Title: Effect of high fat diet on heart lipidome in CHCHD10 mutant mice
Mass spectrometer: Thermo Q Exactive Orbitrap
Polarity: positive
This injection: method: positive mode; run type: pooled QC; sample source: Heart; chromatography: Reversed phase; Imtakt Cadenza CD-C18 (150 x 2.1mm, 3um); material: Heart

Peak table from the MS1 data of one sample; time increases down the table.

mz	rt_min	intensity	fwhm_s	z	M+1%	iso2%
832.659	20.19	4.2e5	14	-	-	-
766.574	20.21	4.1e6	12	1	50	-
853.678	20.21	1.4e6	8	1	50	-
819.643	20.21	1.3e6	8	-	-	-
631.565	20.21	9.1e5	13	-	-	-
520.508	20.21	7.5e5	6	-	-	-
848.615	20.21	5.3e5	9	-	-	-
872.716	20.23	2.5e6	8	1	58	-
834.705	20.23	1.6e6	10	-	-	-
783.632	20.23	1.0e6	8	-	-	-
816.552	20.23	9.2e5	14	-	-	-
878.660	20.23	8.5e5	14	1	75	-
708.504	20.23	7.5e5	14	-	-	-
794.641	20.25	4.4e6	12	-	-	-
824.612	20.25	3.0e6	13	1	49	-
558.508	20.25	3.0e6	8	1	38	-
1108.771	20.25	1.3e6	9	1	60	-
365.304	20.25	5.4e5	11	-	-	-
754.615	20.25	5.0e5	22	-	-	-
756.633	20.27	8.3e6	10	1	52	13
822.634	20.27	5.4e6	10	1	55	-
681.484	20.27	4.5e6	11	1	40	11
778.617	20.27	3.7e6	9	1	53	-
639.495	20.27	3.5e6	9	1	55	15
617.513	20.27	3.3e6	9	1	50	-
738.622	20.27	2.5e6	10	1	51	-
285.242	20.27	1.8e6	8	-	-	-
862.629	20.27	1.7e6	28	1	51	-
655.469	20.27	1.7e6	8	1	65	-
700.563	20.27	1.6e6	9	1	43	-
750.557	20.27	1.5e6	28	1	56	-
523.472	20.27	1.4e6	11	-	-	-
563.464	20.27	1.3e6	8	1	36	-
361.273	20.27	9.1e5	7	-	-	-
689.580	20.27	7.2e5	13	-	-	-
579.437	20.27	5.9e5	7	-	-	-
835.664	20.27	5.3e5	7	-	-	-
568.501	20.27	4.8e5	11	-	-	-
389.345	20.27	4.2e5	12	-	-	-
665.510	20.29	7.3e6	10	1	52	11
